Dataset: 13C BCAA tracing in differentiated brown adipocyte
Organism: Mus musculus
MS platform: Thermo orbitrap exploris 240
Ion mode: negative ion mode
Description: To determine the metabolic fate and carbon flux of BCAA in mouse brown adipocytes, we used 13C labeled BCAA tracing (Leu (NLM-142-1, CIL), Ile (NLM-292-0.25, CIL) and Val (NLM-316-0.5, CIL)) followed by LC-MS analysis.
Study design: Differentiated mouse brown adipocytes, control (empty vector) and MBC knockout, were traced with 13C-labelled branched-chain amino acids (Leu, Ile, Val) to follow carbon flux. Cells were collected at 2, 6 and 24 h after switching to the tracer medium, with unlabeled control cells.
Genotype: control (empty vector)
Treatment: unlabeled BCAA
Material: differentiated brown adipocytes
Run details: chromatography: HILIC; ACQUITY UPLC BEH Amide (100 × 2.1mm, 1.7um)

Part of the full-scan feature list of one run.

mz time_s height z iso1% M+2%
311.296 43 1.9e5 - - -
169.123 43 1.8e5 - - -
301.130 43 1.8e5 - - -
269.176 43 1.6e5 - - -
157.006 43 1.6e5 - - -
183.103 43 1.5e5 - - -
368.242 43 1.3e5 - - -
201.113 43 1.2e5 - - -
257.176 43 1.1e5 - - -
311.150 43 9.8e4 - - -
238.959 44 4.9e5 - - -
307.176 44 4.4e5 - - -
344.219 44 2.5e5 - - -
235.974 44 2.3e5 - - -
201.026 44 2.1e5 - - -
375.178 44 1.3e5 - - -
223.020 44 1.2e5 - - -
316.921 45 1.0e6 - - -
162.940 45 5.6e5 - - -
161.914 45 5.4e5 - - -
143.991 45 5.0e5 - - -
124.984 45 4.3e5 - - -
143.071 45 3.6e5 - - -
193.051 45 2.4e5 - - -
247.918 45 1.8e5 - - -
219.978 45 1.7e5 - - -
204.954 45 1.6e5 - - -
534.128 45 1.4e5 - - -
512.146 45 1.4e5 - - -
148.970 45 1.1e5 - - -
352.992 45 1.0e5 - - -
508.313 45 1.0e5 - - -
437.970 45 8.8e4 - - -
136.892 45 8.3e4 - - -
231.043 45 8.2e4 - - -
474.041 45 8.0e4 - - -
502.850 45 7.9e4 - - -
221.875 46 2.4e5 - - -
223.873 46 1.4e5 - - -
169.017 46 1.3e5 - - -
183.037 46 8.2e4 - - -
146.969 46 8.1e4 - - -
289.959 47 8.4e5 1 7 -
239.127 47 6.8e5 - - -
242.101 47 1.4e5 - - -
275.046 47 1.3e5 - - -
305.933 47 1.3e5 - - -
374.936 47 1.2e5 - - -
194.856 47 1.2e5 - - -
351.033 47 9.4e4 - - -
253.111 48 5.0e5 1 9 -
229.145 48 3.0e5 1 13 -
225.111 48 1.9e5 - - -
237.080 48 1.9e5 - - -
292.015 48 1.4e5 - - -
287.945 48 1.2e5 - - -
245.043 48 1.2e5 - - -
248.018 48 1.0e5 - - -
91.055 48 8.8e4 - - -
294.012 48 7.9e4 - - -
255.101 48 7.9e4 - - -
158.977 48 7.8e5 1 9 64
206.961 48 6.9e5 1 8 -
213.150 48 2.4e5 - - -
286.985 48 2.0e5 - - -
284.970 48 1.7e5 - - -
241.022 48 1.6e5 - - -
116.973 48 1.2e5 - - -
286.968 48 9.1e4 - - -
289.942 48 8.2e4 - - -
130.957 48 8.1e4 - - -
337.024 49 2.9e5 - - -
262.940 49 9.2e4 - - -
299.186 50 1.0e5 - - -
351.220 51 1.1e6 1 15 -
166.015 51 1.4e5 - - -
263.023 51 1.2e5 - - -
357.026 51 9.0e4 - - -
241.217 52 2.8e5 - - -
206.997 52 1.7e5 - - -
407.278 52 1.1e5 - - -
227.202 53 1.0e6 1 18 -
225.186 53 1.6e5 - - -
323.190 53 1.1e5 - - -
129.031 53 1.1e5 - - -
293.062 53 1.1e5 - - -
263.129 53 3.4e5 1 16 -
179.038 53 2.6e5 - - -
137.941 53 2.3e5 - - -
213.186 53 1.8e5 - - -
149.024 53 1.5e5 - - -
312.080 53 1.0e5 - - -
122.976 54 7.4e5 - - -
129.050 54 5.8e5 1 16 -
202.988 54 1.6e5 - - -
315.085 54 1.0e5 - - -
203.074 55 6.4e5 - - -
71.014 55 1.7e5 - - -
207.069 55 1.5e5 - - -
482.295 55 1.4e5 - - -
299.011 55 1.3e5 - - -
347.134 55 9.0e4 - - -
417.176 55 7.9e4 - - -
297.075 56 6.2e5 1 15 -
112.004 56 6.1e5 - - -
203.088 56 3.9e5 - - -
230.007 56 3.2e5 - - -
225.044 56 3.1e5 - - -
127.004 56 2.8e5 - - -
173.072 56 2.4e5 - - -
277.181 56 1.5e5 - - -
223.061 56 1.4e5 - - -
241.145 56 1.3e5 - - -
201.906 56 1.3e5 - - -
271.992 56 1.2e5 - - -
356.069 56 1.2e5 - - -
204.924 56 1.1e5 - - -
193.072 56 8.7e4 - - -
401.034 56 8.6e4 - - -
382.052 56 8.4e4 - - -
202.105 56 7.8e4 - - -
118.015 56 7.8e4 - - -
189.955 57 7.1e5 - - -
112.955 57 6.3e5 - - -
133.992 57 5.4e5 - - -
280.104 57 3.5e5 - - -
85.029 57 3.2e5 - - -
366.078 57 3.0e5 - - -
267.091 57 2.6e5 - - -
95.952 57 2.4e5 - - -
227.033 57 2.2e5 - - -
185.155 57 2.1e5 - - -
339.059 57 1.9e5 - - -
275.114 57 1.8e5 - - -
344.219 57 1.7e5 - - -
363.103 57 1.5e5 - - -
377.218 57 1.4e5 - - -
273.098 57 1.4e5 - - -
205.072 57 1.3e5 - - -
239.096 57 1.2e5 - - -
184.938 57 1.2e5 - - -
202.050 57 1.1e5 - - -
241.083 57 1.0e5 - - -
227.092 57 7.9e4 - - -
213.015 57 7.8e4 - - -
171.139 58 1.0e6 - - -
187.014 58 1.0e6 1 8 28
101.061 58 8.1e5 - - -
129.061 58 6.8e5 - - -
203.086 58 5.0e5 - - -
203.963 58 3.6e5 - - -
433.146 58 3.4e5 1 36 -
277.018 58 3.3e5 - - -
307.177 58 3.2e5 - - -
255.088 58 2.7e5 - - -
205.960 58 2.6e5 - - -
449.120 58 1.6e5 - - -
335.172 58 1.1e5 - - -
197.933 58 1.0e5 - - -
268.098 58 9.2e4 - - -
283.132 58 9.0e4 - - -
201.059 58 8.1e4 - - -
313.239 58 7.6e4 - - -
299.259 59 1.3e5 - - -
207.087 59 1.2e5 - - -
287.045 59 9.2e4 - - -
119.947 60 4.4e5 - - -
334.902 60 3.3e5 - - -
356.970 60 2.7e5 - - -
332.905 60 2.7e5 - - -
182.989 60 2.4e5 - - -
336.899 60 1.7e5 - - -
493.041 60 1.5e5 - - -
495.039 60 1.4e5 - - -
355.011 60 1.0e5 - - -
134.865 60 9.9e4 - - -
202.095 60 2.0e5 - - -
202.977 60 1.1e5 - - -
292.015 60 9.9e4 - - -
122.000 60 8.8e4 - - -
116.935 60 8.4e4 - - -
358.967 61 2.3e5 - - -
202.066 61 1.8e5 - - -
319.015 61 1.4e5 - - -
202.105 61 1.2e5 - - -
202.054 61 1.1e5 - - -
363.166 61 1.1e5 - - -
505.094 61 1.1e5 - - -
148.040 62 6.2e5 1 12 -
188.945 62 5.8e5 - - -
253.145 62 1.9e5 - - -
222.913 62 1.7e5 - - -
224.910 62 1.5e5 - - -
274.933 62 1.3e5 - - -
196.853 62 1.1e5 - - -
554.935 62 1.1e5 - - -
128.072 62 9.2e4 - - -
190.942 63 5.2e5 - - -
344.990 63 1.9e5 - - -
262.884 63 1.6e5 - - -
